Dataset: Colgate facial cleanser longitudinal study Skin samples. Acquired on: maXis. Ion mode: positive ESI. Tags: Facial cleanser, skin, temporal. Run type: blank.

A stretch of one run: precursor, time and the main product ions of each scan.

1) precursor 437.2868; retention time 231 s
109.0648:6 155.0918:9 167.0660:8 220.0766:5 223.0910:8 230.0751:5 251.1625:5 361.2220:6 407.2398:5 418.2965:7 419.2657:5 434.2123:6 435.2390:51 437.2880:100

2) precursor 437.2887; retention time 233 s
137.0196:6 173.1371:7 179.0692:9 273.1793:6 303.1660:7 321.1411:6 373.2360:7 377.1971:9 381.2466:7 399.2523:8 417.2512:11 435.2353:36 435.2695:23 437.2854:100

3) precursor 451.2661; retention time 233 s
145.1113:12 225.1151:18 227.1378:12 251.1598:39 260.8038:13 265.1471:12 300.0336:13 355.1776:11 392.0925:12 394.1879:12 407.2113:12 449.2098:18 449.2524:28 451.2678:100

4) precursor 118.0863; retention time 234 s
91.2411:4 118.0862:100

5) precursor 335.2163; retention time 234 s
123.0829:11 149.0611:15 150.0612:11 163.1192:11 167.0704:13 253.0923:10 259.1636:10 277.1793:26 278.1050:12 317.1719:18 317.2174:18 331.2139:11 333.1956:15 335.2201:100

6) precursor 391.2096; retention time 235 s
81.0741:61 125.0947:46 149.1046:46 157.0790:50 167.0317:44 187.1085:43 213.1145:65 217.1419:54 265.1826:56 279.1516:51 355.2120:100 373.2110:76 389.2066:51 389.2628:46

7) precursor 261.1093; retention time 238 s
81.0686:8 160.1201:4 166.1274:6 175.0809:6 217.1429:7 225.1103:2 225.2297:5 227.1753:8 243.0556:1 243.1973:7 261.1107:100

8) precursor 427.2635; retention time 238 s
111.0781:7 125.0989:6 151.0793:6 153.0493:6 213.1127:5 227.1496:6 251.1168:6 271.1682:5 297.0706:6 301.1741:6 375.2256:7 410.2551:6 425.2556:7 427.2682:100

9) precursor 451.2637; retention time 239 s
95.0791:11 137.1006:16 147.0839:12 168.0773:11 205.0510:11 226.1228:11 228.0667:17 312.1911:11 335.1836:19 391.1761:12 393.2137:10 433.2661:12 449.2466:26 451.2672:100

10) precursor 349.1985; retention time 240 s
93.0723:16 109.0656:14 175.0757:27 187.1507:9 205.1202:15 233.0696:23 273.1828:19 285.1021:12 304.1968:12 315.2062:12 316.1934:10 317.1761:15 347.1942:24 349.2016:100

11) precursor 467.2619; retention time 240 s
123.0384:13 153.0872:15 245.1557:19 251.1269:63 307.1376:13 309.1617:29 325.1734:19 351.1784:18 419.2458:16 432.2889:13 433.2588:16 465.2179:20 465.2633:15 467.2680:100

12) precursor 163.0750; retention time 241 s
105.0308:29 106.0387:7 127.0267:2 131.0512:21 163.0750:100

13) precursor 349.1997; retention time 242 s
159.1220:7 172.0982:7 173.0604:11 195.0715:14 230.9841:11 249.1145:8 269.1817:7 293.1723:7 307.1613:7 314.1661:7 321.1363:8 329.2403:6 347.1883:8 349.1975:100

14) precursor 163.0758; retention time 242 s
105.0328:20 105.1834:2 163.0764:100

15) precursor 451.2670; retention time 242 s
193.1264:6 237.0988:6 238.1544:9 241.1014:8 249.1184:6 267.0881:6 275.1221:5 333.0667:5 335.1818:38 336.1864:11 393.2234:17 449.2527:10 449.2827:8 451.2647:100

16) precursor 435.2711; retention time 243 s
103.0657:6 167.0726:7 191.0703:7 227.1272:6 231.1259:8 247.0807:6 327.1610:5 335.1806:6 372.1404:6 416.2907:5 419.2024:6 433.1974:8 433.2577:8 435.2696:100

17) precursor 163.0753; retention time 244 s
105.0311:57 122.0517:3 163.0756:100

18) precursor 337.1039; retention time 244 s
167.0091:6 200.1440:8 209.0764:6 221.1119:6 223.1294:5 230.1172:10 278.2154:6 300.9426:5 311.0950:6 319.1900:4 335.1791:8 335.2195:8 335.2692:8 337.1053:100

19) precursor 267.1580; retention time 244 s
127.0691:15 133.0948:11 151.1458:10 165.1225:14 173.1278:13 175.1042:12 178.1286:16 207.0626:15 217.0529:10 231.1396:14 248.2428:15 249.1446:12 249.1837:10 267.1550:100

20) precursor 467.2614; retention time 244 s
123.0421:33 148.1172:23 159.0766:16 205.1287:19 217.0762:16 251.1278:67 252.1229:17 310.1571:17 311.2056:28 327.2190:18 329.1377:18 465.2352:37 465.2876:17 467.2597:100

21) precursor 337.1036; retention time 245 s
193.0770:9 217.0780:2 259.1629:8 273.1512:6 289.1799:5 319.1822:7 319.2995:6 321.1664:7 335.1824:26 335.2116:16 337.1002:100

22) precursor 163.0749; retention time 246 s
105.0362:79 131.0413:16 147.0790:12 163.0783:100

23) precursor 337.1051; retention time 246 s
85.0640:11 121.0932:7 183.1112:13 246.0784:8 262.1965:7 263.0899:9 311.1276:7 319.2585:7 319.2944:9 335.1781:15 335.2243:15 337.1048:100

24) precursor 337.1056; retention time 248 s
145.0985:13 151.1547:9 181.1196:8 208.1510:9 214.9841:10 235.1747:13 251.0903:22 251.1300:9 292.1519:13 318.1715:9 321.1782:10 331.1903:10 335.2207:33 337.1099:100

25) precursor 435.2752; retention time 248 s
102.0506:29 104.0747:39 189.1422:43 193.0924:32 243.1445:43 251.0409:34 275.0667:28 287.0911:37 291.1697:35 377.1923:30 382.2647:31 406.2053:44 417.2508:100 433.2522:46

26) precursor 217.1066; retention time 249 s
145.9190:100

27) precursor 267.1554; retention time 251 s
95.0801:10 124.0470:15 166.0452:12 167.1138:5 171.1112:14 173.1979:5 189.1133:8 197.1348:25 207.0527:9 227.0425:11 248.1345:20 249.1128:24 251.1992:14 267.1594:100

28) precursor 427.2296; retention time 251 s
138.0668:63 139.1086:46 161.1253:58 167.0645:100 175.1387:69 177.0492:45 183.0901:67 193.1260:50 201.1147:56 369.1866:60 391.2437:69 411.2213:46 425.2261:77 425.3013:72

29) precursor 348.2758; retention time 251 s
81.0729:67 125.0978:100 143.1065:92 150.1382:70 153.0991:49 161.1370:44 173.1161:98 195.1373:66 213.1691:47 214.1505:97 217.0524:52 329.0932:45 330.2002:57 346.2529:52

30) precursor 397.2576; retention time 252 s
123.0442:4 133.0684:5 163.1170:4 177.0551:5 196.1189:4 213.0746:4 277.2257:6 303.1687:4 359.2607:10 377.2567:5 395.2123:5 395.2549:6 395.2857:5 397.2567:100

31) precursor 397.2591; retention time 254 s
83.0786:21 125.0966:20 128.1162:22 137.0941:37 175.0415:76 176.0461:31 183.1181:23 192.1091:19 206.0493:22 245.1202:100 246.1181:27 327.0874:45 341.2721:26 395.2054:35

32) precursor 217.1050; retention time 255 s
88.9516:18 105.9521:3 113.9642:13 125.0954:18 152.1057:17 159.8099:6 173.0866:14 183.1348:11 200.0971:16 202.0745:11 217.1060:100

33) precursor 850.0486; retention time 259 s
197.0818:4 207.0643:6 319.9421:5 353.9621:4 431.9500:7 507.2940:4 563.9717:5 640.2227:5 655.9770:4 675.9907:8 736.1820:4 808.0024:100 809.0239:15 850.0490:40

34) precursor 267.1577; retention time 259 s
107.0834:15 109.0593:11 147.1145:11 159.0856:11 177.1626:12 186.1187:12 207.0671:10 227.9653:7 249.1201:14 250.0909:9 251.1641:12 265.1126:11 267.1558:100

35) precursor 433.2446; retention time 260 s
171.0987:20 172.1053:8 225.1073:13 227.1258:99 228.1315:14 245.1379:84 246.1412:15 247.1576:10 351.2111:8 397.2202:44 398.2204:11 415.2285:100 416.2415:36 431.2310:15

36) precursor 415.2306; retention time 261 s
125.0974:34 171.1032:30 181.1172:39 210.0607:28 231.1426:21 252.1000:21 253.1312:24 261.1023:30 265.1428:31 279.2031:22 359.2130:26 397.2216:32 413.2589:28 415.2247:100

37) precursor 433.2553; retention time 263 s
167.1057:43 173.0840:38 188.1141:37 227.1314:55 243.1391:41 245.1359:49 251.1555:35 255.0612:35 275.1623:49 328.0935:43 363.2414:41 416.2457:44 431.2410:54 433.2563:100

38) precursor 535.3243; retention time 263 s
168.0709:20 183.1021:18 209.1329:18 281.1099:18 313.8995:18 317.1663:19 333.2377:20 371.1166:19 375.2075:19 503.2662:18 519.3118:24 520.3434:18 533.3221:48 535.3210:100

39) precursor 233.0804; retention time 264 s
115.0732:10 163.1479:13 173.1398:12 233.0791:100

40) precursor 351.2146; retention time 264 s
95.0489:12 167.1032:11 189.1234:12 192.0536:9 227.2089:10 228.0692:16 265.1488:10 272.9846:14 283.1554:11 308.0998:9 315.2025:23 331.1936:12 331.2312:18 351.2191:100

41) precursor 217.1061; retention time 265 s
183.1078:11 192.9978:11 217.1045:100

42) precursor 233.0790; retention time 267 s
175.0613:13 197.1166:11 217.1387:4 233.0778:100

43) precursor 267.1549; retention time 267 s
121.0664:8 149.1309:10 181.1141:10 193.1262:12 205.1209:10 209.1865:9 221.1644:10 224.1667:10 225.1496:10 227.2034:16 249.1467:19 249.1812:10 251.1753:13 267.1583:100

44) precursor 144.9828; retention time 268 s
84.9574:6 121.9672:100 131.9654:14 144.9799:61

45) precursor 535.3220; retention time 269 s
91.0425:29 129.0947:31 137.0591:28 201.0957:25 221.1512:32 335.1766:35 352.0002:23 479.2888:24 515.2951:23 519.2886:43 520.3397:25 533.3235:30 533.3756:29 535.3237:100

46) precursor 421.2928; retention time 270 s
171.1367:11 179.1079:7 193.0440:7 195.1344:9 249.1590:9 282.0950:11 330.1068:5 332.2253:5 335.2065:6 357.2178:6 362.2312:9 419.2351:10 419.2706:15 421.2946:100

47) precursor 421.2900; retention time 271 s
125.0916:7 127.1148:8 200.1504:6 223.1732:8 226.1286:6 260.2116:6 267.1534:7 278.0583:7 293.1299:8 309.1801:10 361.2344:7 403.3088:9 419.2797:22 421.2952:100

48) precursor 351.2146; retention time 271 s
93.0529:11 95.0406:11 143.1100:8 179.1099:13 218.0969:10 237.1042:8 257.0409:7 275.2014:7 293.1711:4 311.1897:8 314.9760:7 349.1302:9 349.1922:5 351.2095:100

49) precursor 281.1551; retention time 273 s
107.0444:18 107.0813:15 147.0823:18 155.1028:14 164.0805:14 165.0646:14 205.1248:15 211.0705:23 228.1128:16 239.0954:26 256.0047:16 263.2063:16 263.2260:15 281.1540:100

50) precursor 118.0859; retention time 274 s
99.0415:5 118.0870:100

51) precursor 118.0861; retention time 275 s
89.9032:12 118.0867:100

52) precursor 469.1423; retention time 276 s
106.0784:40 119.0838:54 177.0964:45 185.1091:29 199.1479:32 219.1341:37 295.2000:40 310.1701:30 311.1689:37 353.2198:33 383.2672:32 417.2736:32 467.2656:100 467.3120:44

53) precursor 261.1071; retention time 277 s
153.0724:16 209.1493:33 228.1747:26 242.1891:7 245.1767:22 253.0799:31 261.1079:100

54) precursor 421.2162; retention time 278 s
147.0855:31 175.0678:31 177.1288:25 221.1595:30 250.0951:24 251.1308:32 259.0240:28 263.0935:26 361.2262:28 362.2353:24 403.2447:24 419.2367:50 419.2910:62 421.2167:100

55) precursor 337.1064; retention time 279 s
113.0952:7 125.0961:7 168.0941:6 177.1673:6 183.0959:5 225.1113:6 241.0132:5 275.1734:9 295.0402:4 301.1225:5 319.1903:10 321.2055:5 335.2191:25 337.1045:100

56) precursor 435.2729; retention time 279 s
96.0608:7 153.0878:5 173.1370:5 183.1137:6 209.0777:4 227.1275:10 245.1299:5 319.1869:18 322.1686:4 333.1437:4 338.1565:4 377.2366:7 433.2654:10 435.2701:100

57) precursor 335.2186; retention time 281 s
105.0691:3 135.0824:5 174.8982:3 189.0956:4 215.1362:3 288.1888:3 313.2087:5 317.2030:4 317.2901:3 318.2273:3 319.2047:3 333.1940:4 333.2373:3 335.2178:100

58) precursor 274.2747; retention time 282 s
82.0225:7 105.0572:8 107.0862:10 215.1331:6 235.0931:4 235.1164:5 238.8618:5 239.1682:4 247.9936:3 248.8465:6 274.2740:100

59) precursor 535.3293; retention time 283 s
143.1058:19 184.0814:26 189.1048:19 256.2169:19 259.1827:25 309.1644:25 337.1035:34 377.1960:22 420.2421:21 497.3620:22 533.2275:26 533.3001:48 533.4005:27 535.3276:100

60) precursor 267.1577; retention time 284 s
99.0827:19 153.0921:12 157.1073:3 179.1436:14 186.0112:8 197.2457:5 207.0079:14 245.1174:17 248.1327:11 251.2405:16 265.2278:10 267.1599:100

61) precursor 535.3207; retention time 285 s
177.0554:15 184.0721:45 187.0762:16 266.1651:18 294.1794:31 307.1540:23 349.1437:16 417.2149:18 517.3132:20 518.3212:16 519.3231:16 533.2281:23 533.3171:24 535.3207:100

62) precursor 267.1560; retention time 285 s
133.0843:15 173.0957:15 177.1605:17 203.1753:4 209.1189:15 219.2036:14 233.2313:31 249.1412:8 252.2337:7 267.1561:100

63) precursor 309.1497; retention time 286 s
99.0439:7 105.0741:7 133.0608:9 137.0627:16 162.0683:14 163.0735:9 177.0838:7 229.0871:11 235.0748:22 255.0999:7 269.2599:7 277.2189:9 291.2004:6 309.1488:100

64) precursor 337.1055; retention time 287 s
147.1163:8 171.0786:5 199.0619:7 211.1314:4 231.1060:5 254.1111:6 259.1763:5 261.1119:5 265.1541:6 271.1522:9 295.1265:5 335.1794:12 335.2153:10 337.1049:100

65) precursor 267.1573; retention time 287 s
97.0611:15 149.1272:21 167.1073:24 171.1366:19 211.1208:15 249.1404:23 250.1828:12 251.2375:24 267.1560:100

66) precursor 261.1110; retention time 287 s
198.9608:13 221.8828:22 226.1535:19 227.1220:33 232.1205:22 261.1082:100

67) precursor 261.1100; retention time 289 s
107.0661:12 113.0591:25 180.1468:10 199.1255:14 261.1103:100

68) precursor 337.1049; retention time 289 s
95.0848:7 125.0959:6 177.1327:5 181.0858:8 195.1018:7 249.1013:5 289.1694:5 291.0659:5 297.1384:5 302.2257:5 311.2106:5 321.1978:7 335.2173:22 337.1021:100

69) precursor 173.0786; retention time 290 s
166.5014:5 173.0760:100

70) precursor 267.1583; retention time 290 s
81.0666:17 158.9909:13 171.1133:14 175.1087:15 205.2000:21 209.0665:10 223.0941:10 227.2101:17 233.2338:13 249.1530:25 250.2703:14 265.1864:9 267.1620:100

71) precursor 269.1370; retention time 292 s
95.0512:5 143.1075:12 165.0811:3 167.0668:7 176.0386:5 207.8491:3 211.1284:5 219.1359:6 247.0197:8 249.1852:6 267.1564:16 269.1344:100

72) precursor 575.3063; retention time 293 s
171.0963:32 213.1101:93 231.1405:31 235.0625:31 361.1627:38 369.1904:39 379.2206:34 383.2102:55 387.1922:100 388.1943:40 415.2313:39 557.2820:51 573.3403:54 575.3096:47

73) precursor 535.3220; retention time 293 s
97.1010:24 203.1206:20 249.1440:20 257.1544:20 265.1310:28 321.2019:20 376.1848:20 377.2319:32 393.2222:55 463.2391:20 477.2890:20 533.2954:74 533.3783:20 535.3186:100

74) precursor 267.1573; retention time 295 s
81.0674:15 97.0969:13 151.1548:12 155.0655:15 174.9890:4 182.1125:7 243.0669:15 249.1503:33 251.1726:13 251.1906:13 267.1549:100

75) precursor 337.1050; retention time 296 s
181.1206:2 195.1318:2 203.1416:2 230.1662:3 237.0748:2 241.1860:3 277.1441:3 277.2202:2 278.2496:2 300.9820:2 321.2000:2 335.1705:6 335.2197:11 337.1039:100

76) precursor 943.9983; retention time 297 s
95.0834:20 171.1189:13 289.1350:19 289.1784:14 296.8773:15 336.1176:18 342.2603:14 349.1799:14 435.2362:15 496.3135:14 595.3033:14 681.3508:13 940.1448:14 943.9963:100

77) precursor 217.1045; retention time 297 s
182.5668:5 182.6760:6 191.1377:13 217.1031:100

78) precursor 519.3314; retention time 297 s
109.1013:14 151.0656:15 177.0575:16 190.0986:12 233.1056:12 273.2137:13 386.2574:17 419.2653:19 459.1260:12 459.2769:14 463.3143:15 517.2761:13 517.3120:30 519.3287:100

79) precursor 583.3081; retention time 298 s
116.0604:5 143.1051:4 175.0358:5 207.1375:4 235.0819:5 240.1050:5 267.1617:5 374.2368:5 423.1281:6 423.1892:6 426.2856:6 501.2808:4 581.3214:11 583.3052:100

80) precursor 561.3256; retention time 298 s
157.0860:40 189.1216:100 227.1278:84 245.1329:39 263.1358:36 263.1569:42 355.2063:63 373.2198:69 387.2403:65 415.2370:93 525.2950:51 526.2982:47 543.3026:99 559.3256:61

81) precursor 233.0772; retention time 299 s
227.9568:26 229.9862:100

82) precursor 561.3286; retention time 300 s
83.0490:43 95.0485:41 125.0944:41 179.1778:48 197.0287:42 223.1333:53 227.1260:37 259.2128:36 317.1653:38 365.2031:50 367.2666:42 463.2632:42 526.2894:41 559.3503:100

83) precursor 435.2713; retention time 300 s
137.0603:12 179.0686:16 227.1229:16 243.0941:15 247.9921:15 250.0616:13 333.1499:12 347.2225:15 375.2404:12 376.2633:13 417.0416:12 432.3239:18 433.2481:26 435.2740:100

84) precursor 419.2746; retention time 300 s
137.0962:90 159.1195:81 164.9283:57 171.0007:72 184.0839:73 185.0557:100 191.1062:70 255.1114:70 273.1181:73 303.1130:69 313.2048:56 317.1150:73 379.3615:80 417.2596:97

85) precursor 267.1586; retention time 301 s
107.0860:65 109.0934:16 125.0568:39 179.1734:70 207.0629:40 209.1158:65 213.1894:42 249.1452:100 265.1825:62

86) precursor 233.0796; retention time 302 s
97.1003:20 171.1182:19 233.0771:100

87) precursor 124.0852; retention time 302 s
124.0406:11 124.0885:100

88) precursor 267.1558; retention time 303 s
85.0986:8 179.1422:6 182.0830:14 225.1334:8 233.1500:9 233.2271:11 249.1418:8 265.1310:6 267.1567:100

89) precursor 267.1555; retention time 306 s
98.9779:11 125.0919:9 159.1140:8 179.1064:12 189.0849:4 192.0816:10 199.0971:8 234.8213:3 249.1500:14 251.2337:12 255.1212:10 265.1413:5 267.1570:100

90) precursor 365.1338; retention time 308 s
97.0698:56 115.0767:23 191.1231:31 227.1236:30 231.0585:31 243.1023:42 266.2229:32 289.1858:42 301.1075:31 301.1519:43 329.2015:29 341.1826:47 363.1270:38 363.2095:100

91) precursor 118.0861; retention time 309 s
100.0792:15 108.9460:8 118.0881:100
